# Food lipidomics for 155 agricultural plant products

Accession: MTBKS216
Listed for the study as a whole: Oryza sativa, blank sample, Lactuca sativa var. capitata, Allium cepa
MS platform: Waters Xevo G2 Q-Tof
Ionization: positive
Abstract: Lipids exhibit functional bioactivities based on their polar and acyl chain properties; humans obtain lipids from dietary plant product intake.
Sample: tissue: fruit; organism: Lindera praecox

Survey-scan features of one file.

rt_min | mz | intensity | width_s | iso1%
12.67 | 688.496 | 3.8e2 | 2 | -
12.67 | 391.277 | 1.1e3 | 3 | -
12.68 | 575.498 | 4.3e2 | 5 | -
12.68 | 129.104 | 3.7e2 | 6 | -
12.68 | 673.481 | 3.5e2 | 3 | -
12.68 | 139.119 | 3.4e2 | 3 | -
12.68 | 125.104 | 3.1e2 | 4 | -
12.68 | 114.091 | 3.1e2 | 2 | -
12.69 | 188.958 | 5.1e2 | 5 | -
12.69 | 217.107 | 3.1e2 | 1 | -
12.69 | 170.127 | 1.1e3 | 4 | -
12.69 | 688.475 | 3.8e2 | 2 | -
12.69 | 128.107 | 3.3e2 | 3 | -
12.69 | 198.161 | 3.1e2 | 1 | -
12.70 | 717.437 | 3.9e2 | 2 | -
12.70 | 241.198 | 3.0e2 | 3 | -
12.70 | 118.084 | 5.0e2 | 2 | -
12.70 | 301.214 | 3.0e2 | 3 | -
12.71 | 719.472 | 3.3e2 | 5 | -
12.71 | 695.460 | 5.9e2 | 5 | -
12.71 | 871.542 | 2.9e2 | 2 | -
12.72 | 716.522 | 8.7e2 | 2 | -
12.72 | 576.508 | 4.1e2 | 2 | -
12.72 | 147.930 | 8.7e2 | 5 | -
12.72 | 155.118 | 3.1e2 | 3 | -
12.72 | 712.490 | 5.5e2 | 5 | -
12.73 | 111.091 | 6.0e2 | 8 | -
12.73 | 575.502 | 5.6e2 | 7 | -
12.73 | 674.498 | 3.6e2 | 2 | -
12.73 | 125.107 | 3.5e2 | 4 | -
12.73 | 692.514 | 3.0e2 | 2 | -
12.74 | 183.143 | 4.5e2 | 2 | -
12.74 | 128.104 | 4.4e2 | 3 | -
12.75 | 156.136 | 4.8e2 | 2 | -
12.75 | 149.928 | 7.5e2 | 5 | -
12.75 | 691.514 | 7.5e2 | 4 | -
12.75 | 697.497 | 3.0e2 | 2 | -
12.75 | 673.495 | 6.3e2 | 1 | -
12.75 | 391.283 | 5.1e2 | 2 | -
12.76 | 190.958 | 5.7e2 | 3 | -
12.78 | 171.149 | 3.0e2 | 3 | -
12.78 | 170.128 | 8.3e2 | 9 | -
12.78 | 169.131 | 5.1e2 | 2 | -
12.78 | 147.930 | 8.4e2 | 3 | -
12.79 | 188.960 | 7.6e2 | 1 | -
12.79 | 467.805 | 4.2e2 | 2 | -
12.79 | 128.107 | 4.5e2 | 5 | -
12.79 | 183.150 | 3.6e2 | 2 | -
12.79 | 118.086 | 2.9e2 | 4 | -
12.80 | 251.186 | 3.4e2 | 3 | -
12.80 | 541.869 | 5.4e2 | 2 | -
12.80 | 114.089 | 3.2e2 | 2 | -
12.81 | 190.953 | 7.4e2 | 3 | -
12.81 | 716.505 | 5.8e2 | 3 | -
12.81 | 575.483 | 4.5e2 | 4 | -
12.81 | 692.525 | 3.0e2 | 3 | -
12.81 | 149.931 | 7.3e2 | 3 | -
12.81 | 697.473 | 6.0e2 | 2 | -
12.81 | 169.134 | 4.6e2 | 6 | -
12.81 | 146.121 | 3.6e2 | 2 | -
12.83 | 695.462 | 7.0e2 | 1 | -
12.83 | 712.492 | 7.0e2 | 2 | -
12.83 | 188.953 | 5.3e2 | 3 | -
12.83 | 716.523 | 4.4e2 | 3 | -
12.83 | 673.472 | 3.5e2 | 3 | -
12.84 | 151.123 | 2.8e2 | 2 | -
12.84 | 391.284 | 5.9e2 | 3 | -
12.84 | 673.485 | 3.9e2 | 1 | -
12.84 | 697.500 | 3.4e2 | 2 | -
12.85 | 715.500 | 7.0e2 | 2 | -
12.85 | 698.483 | 3.4e2 | 2 | -
12.85 | 188.956 | 6.2e2 | 2 | -
12.85 | 575.493 | 4.0e2 | 3 | -
12.87 | 190.956 | 7.2e2 | 3 | -
12.87 | 695.459 | 3.0e2 | 2 | -
12.88 | 688.484 | 6.4e2 | 1 | -
12.88 | 692.509 | 4.0e2 | 3 | -
12.88 | 188.958 | 1.0e3 | 2 | -
12.88 | 713.496 | 3.4e2 | 4 | -
12.89 | 690.513 | 1.1e3 | 4 | -
12.89 | 149.022 | 4.8e2 | 8 | -
12.89 | 207.160 | 3.4e2 | 3 | -
12.89 | 129.102 | 3.2e2 | 3 | -
12.90 | 169.133 | 4.6e2 | 5 | -
12.90 | 183.146 | 3.2e2 | 3 | -
12.90 | 171.147 | 5.6e2 | 4 | -
12.91 | 153.125 | 3.6e2 | 2 | -
12.91 | 128.105 | 4.4e2 | 2 | -
12.91 | 714.494 | 1.0e3 | 2 | -
12.91 | 205.071 | 5.7e2 | 1 | -
12.91 | 111.093 | 3.5e2 | 1 | -
12.92 | 712.484 | 4.1e2 | 2 | -
12.92 | 190.952 | 8.1e2 | 2 | -
12.92 | 170.130 | 5.7e2 | 4 | -
12.94 | 695.464 | 4.8e2 | 1 | -
12.94 | 714.506 | 1.2e3 | 1 | -
12.94 | 129.106 | 4.2e2 | 1 | -
12.95 | 170.126 | 6.8e2 | 4 | -
12.95 | 129.098 | 4.1e2 | 1 | -
12.96 | 697.467 | 4.1e2 | 1 | -
12.96 | 715.504 | 3.7e2 | 1 | -
12.97 | 716.525 | 3.3e2 | 1 | -
12.97 | 170.130 | 4.6e2 | 2 | -
12.97 | 147.931 | 8.2e2 | 12 | -
12.98 | 190.960 | 3.3e2 | 5 | -
12.98 | 691.526 | 3.0e2 | 3 | -
12.99 | 207.156 | 3.8e2 | 2 | -
13.03 | 207.160 | 2.9e2 | 1 | -
13.06 | 688.483 | 4.9e2 | 2 | -
13.06 | 128.108 | 3.0e2 | 6 | -
13.10 | 170.123 | 3.2e2 | 3 | -
13.11 | 190.957 | 7.8e2 | 4 | -
13.11 | 714.500 | 3.8e2 | 4 | -
13.11 | 171.151 | 5.0e2 | 3 | -
13.11 | 129.103 | 3.2e2 | 1 | -
13.11 | 690.511 | 3.0e2 | 3 | -
13.11 | 146.977 | 2.9e2 | 4 | -
13.14 | 170.128 | 3.3e2 | 2 | -
13.15 | 149.931 | 8.0e2 | 18 | -
13.16 | 200.057 | 3.3e2 | 4 | -
13.16 | 170.133 | 3.2e2 | 2 | -
13.17 | 190.963 | 3.0e2 | 2 | -
13.17 | 171.138 | 2.9e2 | 2 | -
13.17 | 251.181 | 3.3e2 | 2 | -
13.19 | 186.041 | 4.0e2 | 1 | -
13.19 | 146.976 | 3.3e2 | 2 | -
13.20 | 128.105 | 4.5e2 | 1 | -
13.21 | 146.981 | 5.9e2 | 2 | -
13.23 | 147.925 | 3.6e2 | 2 | -
13.24 | 190.954 | 6.3e2 | 3 | -
13.25 | 167.011 | 3.1e2 | 2 | -
13.25 | 169.133 | 2.9e2 | 3 | -
13.26 | 190.959 | 7.2e2 | 3 | -
13.28 | 169.130 | 3.5e2 | 1 | -
13.29 | 196.998 | 2.8e2 | 1 | -
13.31 | 147.932 | 1.1e3 | 4 | -
13.31 | 188.958 | 6.7e2 | 11 | -
13.31 | 118.086 | 2.9e2 | 1 | -
13.32 | 103.958 | 3.1e2 | 2 | -
13.33 | 147.928 | 1.0e3 | 1 | -
13.33 | 714.513 | 2.9e2 | 2 | -
13.33 | 170.130 | 6.4e2 | 2 | -
13.34 | 122.073 | 3.7e2 | 2 | -
13.34 | 714.504 | 2.9e2 | 3 | -
13.36 | 190.960 | 4.4e2 | 2 | -
13.37 | 197.002 | 3.9e2 | 1 | -
13.38 | 149.933 | 8.1e2 | 1 | -
13.38 | 171.151 | 4.6e2 | 3 | -
13.40 | 171.149 | 6.4e2 | 10 | -
13.42 | 169.131 | 2.9e2 | 2 | -
13.44 | 170.128 | 5.2e2 | 3 | -
13.45 | 190.960 | 5.0e2 | 3 | -
13.46 | 714.503 | 3.4e2 | 1 | -
13.49 | 190.957 | 6.2e2 | 3 | -
13.49 | 188.958 | 5.3e2 | 1 | -
13.49 | 128.108 | 3.2e2 | 1 | -
13.51 | 199.143 | 2.9e2 | 2 | -
13.52 | 188.962 | 4.7e2 | 2 | -
13.53 | 149.930 | 6.8e2 | 9 | -
13.55 | 118.087 | 3.0e2 | 2 | -
13.56 | 171.147 | 4.6e2 | 3 | -
13.58 | 170.126 | 4.9e2 | 6 | -
13.59 | 151.122 | 3.4e2 | 2 | -
13.61 | 171.155 | 3.6e2 | 1 | -
13.61 | 188.957 | 6.0e2 | 6 | -
13.62 | 171.140 | 3.5e2 | 2 | -
13.64 | 171.150 | 5.8e2 | 4 | -
13.67 | 169.132 | 3.3e2 | 2 | -
13.67 | 103.956 | 2.8e2 | 3 | -
13.68 | 190.957 | 7.5e2 | 9 | -
13.69 | 155.973 | 3.3e2 | 3 | -
13.70 | 146.980 | 6.7e2 | 6 | -
13.70 | 149.929 | 6.4e2 | 4 | -
13.72 | 197.002 | 3.4e2 | 2 | -
13.73 | 111.090 | 2.9e2 | 4 | -
13.75 | 188.957 | 6.8e2 | 5 | -
13.75 | 170.127 | 3.8e2 | 4 | -
13.79 | 170.131 | 5.4e2 | 2 | -
13.79 | 171.147 | 7.4e2 | 5 | -
13.80 | 147.932 | 7.6e2 | 2 | -
13.83 | 149.931 | 9.0e2 | 3 | -
13.83 | 714.507 | 2.9e2 | 1 | -
13.86 | 190.955 | 7.1e2 | 6 | -
13.87 | 144.976 | 5.1e2 | 2 | -
13.87 | 207.159 | 2.9e2 | 3 | -
13.88 | 149.933 | 9.0e2 | 3 | -
13.89 | 170.127 | 4.2e2 | 8 | -
13.89 | 171.133 | 2.9e2 | 1 | -
13.89 | 190.959 | 6.1e2 | 5 | -
13.90 | 144.982 | 1.1e3 | 18 | -
13.91 | 188.957 | 5.5e2 | 2 | -
13.92 | 182.984 | 3.4e2 | 2 | -
13.93 | 146.981 | 4.8e2 | 8 | -
13.94 | 147.931 | 8.0e2 | 8 | -
13.95 | 149.929 | 4.8e2 | 4 | -
13.95 | 170.128 | 3.4e2 | 2 | -
13.97 | 147.928 | 6.3e2 | 3 | -
14.01 | 188.959 | 4.4e2 | 2 | -
14.01 | 170.129 | 4.1e2 | 3 | -
14.01 | 103.955 | 3.1e2 | 2 | -
14.03 | 188.955 | 8.7e2 | 2 | -
14.03 | 147.931 | 8.8e2 | 5 | -
14.03 | 149.934 | 5.6e2 | 5 | -
14.03 | 171.151 | 5.2e2 | 3 | -
14.03 | 118.085 | 4.0e2 | 1 | -
14.05 | 190.956 | 5.4e2 | 3 | -
14.05 | 170.126 | 3.2e2 | 2 | -
14.06 | 111.089 | 3.0e2 | 1 | -
14.07 | 103.947 | 3.2e2 | 3 | -
14.08 | 149.930 | 8.0e2 | 8 | -
14.09 | 197.002 | 3.3e2 | 2 | -
14.10 | 111.088 | 4.3e2 | 1 | -
14.12 | 146.980 | 8.4e2 | 1 | -
14.12 | 170.129 | 4.2e2 | 2 | -
14.12 | 714.500 | 2.8e2 | 1 | -
14.13 | 188.959 | 5.6e2 | 10 | -
14.13 | 171.150 | 5.9e2 | 4 | -
14.14 | 170.132 | 3.2e2 | 2 | -
14.14 | 146.984 | 5.1e2 | 2 | -
14.15 | 190.958 | 5.9e2 | 7 | -
14.16 | 147.929 | 5.5e2 | 2 | -
14.16 | 129.103 | 2.9e2 | 3 | -
14.17 | 170.129 | 7.1e2 | 1 | -
14.18 | 147.937 | 6.2e2 | 2 | -
14.22 | 149.931 | 5.3e2 | 1 | -
14.24 | 144.983 | 1.0e3 | 1 | -
14.24 | 155.972 | 4.5e2 | 1 | -
14.26 | 147.932 | 6.3e2 | 6 | -
14.26 | 190.957 | 5.9e2 | 4 | -
14.27 | 144.986 | 1.0e3 | 2 | -
14.27 | 170.130 | 5.9e2 | 4 | -
14.27 | 149.933 | 8.1e2 | 7 | -
14.28 | 171.149 | 7.0e2 | 7 | -
14.30 | 147.931 | 7.4e2 | 6 | -
14.30 | 146.982 | 5.2e2 | 4 | -
14.30 | 197.000 | 2.8e2 | 2 | -
14.31 | 111.090 | 3.4e2 | 3 | -
14.32 | 190.954 | 4.1e2 | 1 | -
14.35 | 111.085 | 3.0e2 | 3 | -
14.35 | 190.959 | 6.2e2 | 6 | -
14.37 | 171.151 | 6.3e2 | 7 | -
14.42 | 197.003 | 3.7e2 | 2 | -
14.43 | 146.978 | 5.0e2 | 2 | -
14.47 | 171.144 | 4.2e2 | 2 | -
14.47 | 188.950 | 4.1e2 | 2 | -
